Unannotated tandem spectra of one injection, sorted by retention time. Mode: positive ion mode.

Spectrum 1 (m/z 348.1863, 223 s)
112.113, 5; 123.044, 100; 123.113, 2; 124.046, 5; 129.138, 4; 135.044, 2; 137.061, 6; 143.098, 2; 163.037, 2; 165.054, 13; 166.059, 2; 202.107, 4; 216.127, 2; 221.128, 2; 222.112, 77; 223.117, 9; 293.185, 23; 294.188, 6.

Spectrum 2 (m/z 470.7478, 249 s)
140.070, 3; 140.108, 8; 162.127, 15; 163.130, 4; 391.180, 3; 391.685, 5; 414.339, 3; 415.340, 3; 432.347, 23; 433.353, 9; 452.729, 7; 453.245, 7; 461.741, 65; 462.246, 28; 462.743, 11; 463.245, 5; 470.748, 100.

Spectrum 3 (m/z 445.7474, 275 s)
71.050, 4; 85.030, 2; 98.098, 2; 129.055, 3; 372.716, 3; 373.217, 2; 398.342, 88; 399.347, 31; 400.347, 4; 445.747, 100.

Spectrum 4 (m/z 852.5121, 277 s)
850.495, 1; 852.512, 100.

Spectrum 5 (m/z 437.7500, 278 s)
85.029, 17; 129.055, 8; 398.342, 100; 399.352, 14; 437.751, 84.

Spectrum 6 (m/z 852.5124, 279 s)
850.505, 1; 852.512, 100.

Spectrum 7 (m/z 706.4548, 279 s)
622.030, 2; 644.010, 4; 706.453, 100.

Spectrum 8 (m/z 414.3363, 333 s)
114.091, 3; 133.100, 2; 147.117, 3; 150.126, 7; 161.131, 5; 178.159, 2; 184.073, 2; 204.176, 6; 255.206, 3; 273.222, 6; 274.224, 3; 382.309, 2; 387.200, 2; 396.327, 4; 398.343, 6; 399.344, 2; 412.325, 3; 414.337, 100.

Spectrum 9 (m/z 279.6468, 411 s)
104.106, 36; 112.990, 24; 118.920, 14; 124.999, 24; 131.003, 19; 133.065, 15; 136.931, 18; 139.031, 11; 149.010, 18; 154.941, 28; 162.946, 12; 172.952, 16; 180.958, 23; 184.073, 100; 190.960, 12; 198.967, 34; 216.977, 26; 228.980, 13.

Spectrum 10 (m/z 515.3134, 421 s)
86.098, 4; 104.107, 33; 105.110, 2; 146.981, 16; 184.073, 4; 313.273, 20; 314.278, 3; 415.221, 3; 449.198, 1; 459.248, 100; 460.252, 15; 461.256, 2; 478.263, 2; 478.328, 7; 479.332, 2; 485.778, 2; 486.278, 1; 515.314, 4.

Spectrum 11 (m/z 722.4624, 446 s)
184.073, 100; 185.080, 5; 719.468, 7; 720.477, 5; 722.470, 14.

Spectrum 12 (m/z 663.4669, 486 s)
184.074, 26; 185.074, 3; 245.135, 2; 622.036, 2; 661.435, 2; 663.464, 100.

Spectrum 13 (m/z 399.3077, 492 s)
175.015, 13; 184.071, 5; 217.106, 5; 231.078, 21; 399.308, 100.

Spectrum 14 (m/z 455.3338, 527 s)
184.071, 13; 455.335, 100.

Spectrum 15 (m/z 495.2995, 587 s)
494.565, 31; 495.300, 100; 495.568, 14.

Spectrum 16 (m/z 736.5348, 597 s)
184.074, 2; 306.280, 1; 308.292, 1; 337.104, 1; 493.408, 1; 554.515, 1; 556.467, 1; 572.527, 1; 575.507, 1; 597.494, 1; 619.484, 1; 734.530, 1; 734.619, 1; 736.534, 100.

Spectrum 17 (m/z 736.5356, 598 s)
184.074, 1; 308.290, 1; 482.303, 1; 736.533, 100.

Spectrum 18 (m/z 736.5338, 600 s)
184.073, 1; 736.533, 100.

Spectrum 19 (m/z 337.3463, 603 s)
95.088, 53; 184.076, 100; 264.268, 94.

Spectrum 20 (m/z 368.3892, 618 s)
256.262, 14; 368.388, 100.

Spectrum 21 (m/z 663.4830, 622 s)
117.032, 3; 145.029, 22; 177.054, 100; 178.057, 13; 179.062, 2; 195.061, 2; 284.812, 3; 495.271, 2; 521.456, 4; 622.019, 4; 661.429, 2.

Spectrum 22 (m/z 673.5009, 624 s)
184.073, 44; 335.221, 11; 669.944, 4; 671.479, 10; 673.501, 100.

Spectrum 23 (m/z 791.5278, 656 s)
184.074, 7; 190.899, 1; 314.278, 1; 483.307, 1; 507.290, 1; 511.287, 6; 512.291, 1; 535.285, 10; 536.289, 5; 615.501, 4; 616.496, 3; 657.497, 1; 658.513, 1; 789.553, 2; 791.530, 100.

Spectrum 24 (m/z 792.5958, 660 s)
184.071, 1; 482.309, 1; 789.588, 1; 792.596, 100.

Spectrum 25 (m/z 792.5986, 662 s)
184.072, 1; 789.528, 1; 789.595, 1; 790.527, 1; 792.598, 100.

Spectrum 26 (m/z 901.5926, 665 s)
326.062, 5; 591.364, 5; 601.518, 4; 708.461, 4; 823.537, 4; 899.615, 4; 901.596, 100.

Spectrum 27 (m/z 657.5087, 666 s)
655.492, 5; 657.505, 100.

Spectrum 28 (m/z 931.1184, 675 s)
164.008, 3; 200.121, 3; 417.249, 3; 475.278, 3; 533.323, 4; 591.373, 5; 621.500, 3; 649.424, 6; 762.505, 6; 765.497, 4; 823.533, 3; 928.631, 3; 931.120, 100.

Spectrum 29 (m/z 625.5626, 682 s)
331.956, 3; 351.958, 2; 393.970, 3; 413.978, 1; 415.972, 2; 455.988, 3; 475.993, 4; 477.989, 5; 540.005, 13; 541.008, 4; 558.018, 5; 560.501, 15; 561.502, 6; 622.028, 100; 623.032, 26; 623.377, 2; 624.034, 6; 625.562, 25.

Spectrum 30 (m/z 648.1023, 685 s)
475.282, 6; 587.466, 6; 632.101, 8; 632.760, 6; 648.101, 100.

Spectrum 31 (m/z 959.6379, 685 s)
87.044, 3; 157.123, 3; 533.330, 4; 591.367, 4; 649.421, 4; 663.493, 2; 707.461, 3; 766.509, 3; 823.544, 3; 881.575, 3; 956.620, 4; 957.178, 3; 957.651, 6; 959.642, 100.

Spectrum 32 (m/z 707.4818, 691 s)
90.975, 3; 325.210, 3; 551.333, 1; 639.495, 100; 640.499, 48; 641.501, 12; 663.455, 3; 704.454, 4; 704.945, 2; 705.467, 2; 705.797, 2.

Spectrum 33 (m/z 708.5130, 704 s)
439.204, 12; 495.266, 75; 496.271, 30; 497.273, 3; 551.331, 100; 552.332, 39; 553.338, 8; 607.254, 3; 607.390, 99; 608.396, 44; 609.405, 9; 639.492, 8; 663.455, 93; 664.455, 45; 665.462, 8; 705.460, 5; 705.519, 4; 706.518, 3.

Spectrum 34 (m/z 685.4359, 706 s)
685.436, 100.

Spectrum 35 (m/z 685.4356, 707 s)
685.436, 100.

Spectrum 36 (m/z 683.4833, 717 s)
90.975, 2; 551.325, 1; 554.371, 2; 607.393, 1; 615.364, 2; 615.494, 100; 616.410, 1; 616.497, 46; 617.498, 8; 618.503, 2; 663.450, 1; 681.793, 2.

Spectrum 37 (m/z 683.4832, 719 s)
90.977, 4; 615.495, 100; 616.398, 2; 616.500, 54; 617.503, 12.

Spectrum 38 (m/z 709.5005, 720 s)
90.977, 4; 325.214, 2; 495.258, 3; 551.326, 6; 607.392, 4; 641.511, 100; 642.517, 49; 643.517, 11; 663.454, 6; 705.806, 7; 706.137, 9; 706.471, 5; 706.807, 3; 707.714, 2.

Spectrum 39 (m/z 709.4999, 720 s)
90.976, 2; 325.203, 1; 495.262, 3; 496.263, 2; 551.331, 3; 607.385, 2; 641.512, 100; 642.418, 2; 642.515, 48; 643.516, 14; 644.518, 2; 663.457, 1; 705.811, 7; 706.134, 13; 706.475, 7; 706.805, 3; 707.461, 3.

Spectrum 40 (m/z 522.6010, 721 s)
522.599, 100.

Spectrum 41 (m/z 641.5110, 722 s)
283.266, 4; 639.583, 6; 641.513, 100.

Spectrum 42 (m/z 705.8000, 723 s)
90.976, 3; 423.268, 3; 452.284, 3; 475.278, 2; 495.266, 4; 551.326, 2; 552.337, 2; 607.388, 3; 641.410, 2; 641.513, 100; 642.515, 35; 690.133, 4; 690.461, 3; 690.798, 2; 702.148, 5; 705.798, 48.

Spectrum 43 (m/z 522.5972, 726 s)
520.580, 4; 522.599, 100.

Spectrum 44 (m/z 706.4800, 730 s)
551.325, 16; 607.383, 8; 641.433, 5; 641.512, 98; 642.517, 37; 643.524, 6; 690.466, 9; 690.791, 5; 706.480, 100.

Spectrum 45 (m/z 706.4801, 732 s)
438.290, 5; 467.314, 5; 495.273, 5; 551.325, 6; 552.328, 4; 607.390, 8; 641.509, 35; 642.510, 12; 663.455, 9; 703.586, 4; 704.556, 4; 706.485, 100.

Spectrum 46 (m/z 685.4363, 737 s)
685.322, 5; 685.436, 100.

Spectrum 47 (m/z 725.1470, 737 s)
452.287, 6; 591.372, 7; 685.437, 55; 686.442, 27; 687.451, 5; 706.478, 6; 706.815, 5; 709.488, 5; 709.812, 11; 721.507, 9; 721.832, 7; 722.226, 7; 725.148, 100.

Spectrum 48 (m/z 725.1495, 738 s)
394.238, 5; 475.292, 5; 533.327, 5; 597.395, 4; 685.433, 50; 686.439, 14; 706.489, 4; 707.461, 5; 709.484, 4; 709.808, 8; 710.158, 5; 721.494, 8; 721.826, 4; 722.162, 4; 722.226, 7; 722.508, 4; 723.524, 4; 725.146, 100.

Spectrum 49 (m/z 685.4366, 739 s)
685.433, 100.

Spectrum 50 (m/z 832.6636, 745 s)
667.524, 4; 668.530, 2; 829.628, 2; 832.664, 100.

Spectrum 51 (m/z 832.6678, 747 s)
829.586, 2; 832.665, 100.

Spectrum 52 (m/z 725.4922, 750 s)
333.200, 13; 438.285, 8; 591.493, 35; 592.494, 22; 685.438, 76; 686.434, 26; 725.486, 100.

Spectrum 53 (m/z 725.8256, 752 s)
409.266, 5; 591.495, 58; 592.500, 23; 685.436, 33; 686.443, 26; 725.829, 100.

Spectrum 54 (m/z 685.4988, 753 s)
90.977, 5; 617.510, 100; 618.516, 43; 619.517, 8.

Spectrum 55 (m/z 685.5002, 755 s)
90.977, 4; 327.223, 1; 617.512, 100; 618.514, 39; 619.520, 7; 620.512, 1.

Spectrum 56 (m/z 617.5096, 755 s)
477.986, 14; 540.009, 14; 558.014, 7; 615.581, 8; 617.513, 100.

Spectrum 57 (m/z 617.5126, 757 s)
540.016, 13; 615.573, 10; 617.510, 100.

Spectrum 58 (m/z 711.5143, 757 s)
328.228, 2; 495.283, 3; 643.529, 100; 644.423, 2; 644.530, 45; 645.534, 11; 646.532, 2.

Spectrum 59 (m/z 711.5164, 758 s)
90.977, 5; 327.228, 2; 643.529, 100; 644.406, 2; 644.532, 49; 645.535, 12; 646.529, 1.

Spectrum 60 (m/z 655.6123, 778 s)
607.615, 4; 655.609, 100.

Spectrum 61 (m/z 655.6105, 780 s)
654.423, 5; 655.614, 100.

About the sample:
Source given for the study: food metagenome
Acquired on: maXis
Material: food
Method: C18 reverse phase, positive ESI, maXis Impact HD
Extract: ethanol-water
Data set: GFOP - Food - Plate1-26;28
Repository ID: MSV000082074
